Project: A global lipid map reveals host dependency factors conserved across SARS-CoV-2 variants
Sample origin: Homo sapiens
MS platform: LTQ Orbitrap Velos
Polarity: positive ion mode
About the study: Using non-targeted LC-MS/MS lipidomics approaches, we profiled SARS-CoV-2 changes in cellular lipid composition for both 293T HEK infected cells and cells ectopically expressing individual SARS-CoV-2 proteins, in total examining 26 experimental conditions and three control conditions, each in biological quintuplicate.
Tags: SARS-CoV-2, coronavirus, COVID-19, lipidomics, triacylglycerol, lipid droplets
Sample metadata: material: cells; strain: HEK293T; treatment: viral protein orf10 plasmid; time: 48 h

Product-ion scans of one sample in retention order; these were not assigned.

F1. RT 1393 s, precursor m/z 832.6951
strong (>30%): 446.3734 774.6213
medium (5-30%): 387.3055 691.5411 731.5884 775.6013 788.6616 789.6005 814.7801

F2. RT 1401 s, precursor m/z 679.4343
strong (>30%): 567.3253 623.2770
medium (5-30%): 511.3943 566.3159 621.9747 661.6743 662.5767

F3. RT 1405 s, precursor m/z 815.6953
strong (>30%): 184.0088
medium (5-30%): 185.0205 186.0061 755.5302 796.6428 797.6616
weak (<5%): 756.6161

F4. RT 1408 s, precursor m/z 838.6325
strong (>30%): 146.9829 633.5861 654.6117 655.5643
medium (5-30%): 653.6083 778.6050 779.5601 838.6366
weak (<5%): 467.2566

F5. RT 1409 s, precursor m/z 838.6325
strong (>30%): 778.6918 779.7901
medium (5-30%): 655.6057 777.8517

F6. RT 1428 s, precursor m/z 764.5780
strong (>30%): 102.1283 184.0745 294.3163 640.6041 764.5713
medium (5-30%): 139.8570 144.1858 146.9817 175.1407 179.9497 181.2264 185.0772 230.8650 238.2370 250.7906 276.0503 299.8263 305.1035 323.9948 402.7471 414.4269 422.7159 519.7521 595.5245 637.3854 647.7217 681.8875 746.5422

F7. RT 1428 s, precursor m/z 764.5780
strong (>30%): 623.5193 640.6405 746.5771
medium (5-30%): 183.9899 294.2932 579.4519 585.7535 663.4984 704.6146 705.7018 706.6906 721.6833 745.5418
weak (<5%): 167.9524 718.5574 736.7056 747.4998

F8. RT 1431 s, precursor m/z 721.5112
strong (>30%): 184.0610 580.5842 703.6522
medium (5-30%): 185.0299 435.2711 437.2618 464.4913 465.5144 578.8028 597.5687 615.3948 623.7672 636.5439 639.5807 640.5583 653.6311 660.5698 661.5909 662.6035 663.6321 664.4725 675.8294 685.5233 691.1705 702.6786
weak (<5%): 467.5303 540.6268 634.9944

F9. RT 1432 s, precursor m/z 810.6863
strong (>30%): 146.9828 184.0746 262.2546 627.6066 751.5790
medium (5-30%): 120.9669 133.0867 164.0099 207.9995 247.2071 280.2661 291.2340 418.3421 605.5467 626.5876 647.6055 669.5900
weak (<5%): 250.2551 360.2168 625.5212

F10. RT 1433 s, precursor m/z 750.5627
strong (>30%): 184.0744 626.5897
medium (5-30%): 117.8410 120.9673 139.8961 146.9059 146.9822 164.0088 178.1423 185.0778 186.0782 238.1380 247.9977 288.7472 294.8047 318.7544 345.9913 429.2840 451.9468 459.9731 497.3824 535.1511 541.7100 586.7089 672.2796 692.5060 750.5704

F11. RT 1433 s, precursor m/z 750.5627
strong (>30%): 626.5770
medium (5-30%): 184.0394 185.0722 364.2027 630.5715 652.6252 663.5089 692.4303 707.4628 732.2963

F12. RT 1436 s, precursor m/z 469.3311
strong (>30%): 329.2216
medium (5-30%): 387.2083 409.1634 411.2276 451.3788 452.4060
weak (<5%): 171.0075

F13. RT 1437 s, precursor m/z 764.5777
strong (>30%): 146.9827 640.6038
medium (5-30%): 102.1284 184.0745

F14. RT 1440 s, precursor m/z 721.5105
strong (>30%): 184.0745
medium (5-30%): 185.0773 437.2032
weak (<5%): 171.9216 443.9188 610.3290 634.7256 706.5859

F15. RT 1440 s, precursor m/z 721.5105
strong (>30%): 184.0380
medium (5-30%): 185.1098 267.1215 331.2396 366.4238 437.3690 439.3489 450.3499 465.3548 531.3499 563.3735 565.0211 580.6244 597.5168 601.6830 623.5881 636.3790 639.1214 653.1583 660.7984 661.6005 663.1605 663.9275 675.6478 677.2896 702.6089 703.7931
weak (<5%): 704.7869

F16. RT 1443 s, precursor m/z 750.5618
strong (>30%): 626.5832 707.4891
medium (5-30%): 184.0732 185.0585 364.2309 387.3670 390.3922 392.4655 625.7740 652.2869 663.4921 665.4003 690.3677 692.6404 705.6370 731.9931 732.7162
weak (<5%): 458.2723 481.3747 604.6377 662.7006 664.6871 668.4424 714.7346

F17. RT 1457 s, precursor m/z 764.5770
strong (>30%): 623.6151 640.5995 644.6400 665.5557 666.5782 745.4955 746.5789 764.5806
medium (5-30%): 184.0820 307.2814 495.2355 496.3169 497.4048 498.4208 618.7930 621.5212 622.6567 643.5880 663.5231 682.6288 703.7504 705.7434 721.5031 747.7030
weak (<5%): 457.2174 478.3671 579.4005 748.5965

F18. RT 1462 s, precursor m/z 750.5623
strong (>30%): 183.9809 626.5652 663.4291 707.3766 732.1990
medium (5-30%): 185.0710 283.2550 364.2647 387.3658 390.3320 401.4534 412.2606 496.5646 604.2260 609.4941 620.3922 625.6635 627.5038 651.5903 652.7285 660.6465 664.8206 667.8784 668.9005 690.4740 692.5182 714.6796 733.6156

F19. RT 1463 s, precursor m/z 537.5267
strong (>30%): 155.0874 225.1626 263.2716 281.2567 297.2814
medium (5-30%): 113.0750 123.0581 127.0715 141.0603 151.1329 169.1381 179.1302 183.1683 239.1760 257.1937

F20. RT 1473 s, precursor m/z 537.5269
strong (>30%): 127.1599 225.2456 263.2983 281.2242 297.3280
medium (5-30%): 113.0903 123.1634 137.1666 141.0429 155.1924 169.1407 183.1700 239.2717 282.3208 299.3197 309.3790 520.0692
weak (<5%): 211.1964 519.4432

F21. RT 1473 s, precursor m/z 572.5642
strong (>30%): 555.5227 572.5595
medium (5-30%): 285.3397 286.2968 311.2188 347.3420 369.0873 484.5253 495.5144 537.7259 538.5279 554.3887 563.7264
weak (<5%): 128.0989 164.1617 178.9809 183.1708 212.2583 238.1710 264.2606 304.1410 371.4452 415.4224 444.1838 491.4927 514.2649 530.9639 567.2225

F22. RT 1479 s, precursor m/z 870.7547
strong (>30%): 794.6293 812.6173
medium (5-30%): 183.9875 632.5692 650.4733 811.8567

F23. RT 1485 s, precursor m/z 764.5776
strong (>30%): 102.1282 746.5397
medium (5-30%): 100.9250 136.9261 184.0740 237.8599 265.7123 400.9557 416.1584 438.9757 678.6987 744.7947 756.1561
weak (<5%): 123.1112 141.1629 299.1693

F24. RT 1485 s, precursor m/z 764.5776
strong (>30%): 745.5660 746.5555
medium (5-30%): 184.0432 623.4069 640.7525 663.4677 679.3305 682.2327 703.4760 704.5946 705.6100 706.5595 721.4952 747.5511 748.5010
weak (<5%): 644.5323 732.6283

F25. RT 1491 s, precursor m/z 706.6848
strong (>30%): 184.0743
medium (5-30%): 376.3643 580.3666 672.1367
weak (<5%): 136.8241 170.0722 252.9405 295.0647 336.0909 681.1582

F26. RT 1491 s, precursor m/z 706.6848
strong (>30%): 184.0860 580.3865 675.6679 688.6036
medium (5-30%): 308.2878 357.4399 358.3576 422.2049 440.8918 454.4285 468.4651 565.6343 579.2681 583.6570 603.6689 608.3423 624.3922 628.7429 630.5217 631.5742 635.7311 644.6088 646.8077 648.7255 670.7925 689.6061 697.0217 698.1584

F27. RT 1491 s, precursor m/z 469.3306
strong (>30%): 329.1771
medium (5-30%): 171.0540 387.3218 409.3430 411.1999 451.4325
weak (<5%): 384.2929 416.9276 450.7942

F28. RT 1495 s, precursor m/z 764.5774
strong (>30%): 102.1283 746.5425
medium (5-30%): 183.8149 184.0741 230.1339 323.9996 406.2146 556.5385 632.3372 659.9083
weak (<5%): 122.0574 143.0641 220.7425 237.0678 371.2069

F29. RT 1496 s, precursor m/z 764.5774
strong (>30%): 745.6042 746.5587 764.5871
medium (5-30%): 184.0533 579.5903 623.4453 640.6413 663.4642 679.6234 704.6219 747.3650
weak (<5%): 748.2797

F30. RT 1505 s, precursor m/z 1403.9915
strong (>30%): 577.7090 849.4752 850.4501 851.4016 852.5609 854.5350 857.4327 871.3705 881.4453 1053.9253 1257.2159 1342.7162
medium (5-30%): 583.4497 601.5215 825.3802 826.6208 829.6161 853.5023 864.7524 950.0507 1055.4243 1151.7983 1300.5863 1324.4030 1359.4944 1369.7405 1384.6665 1385.7249
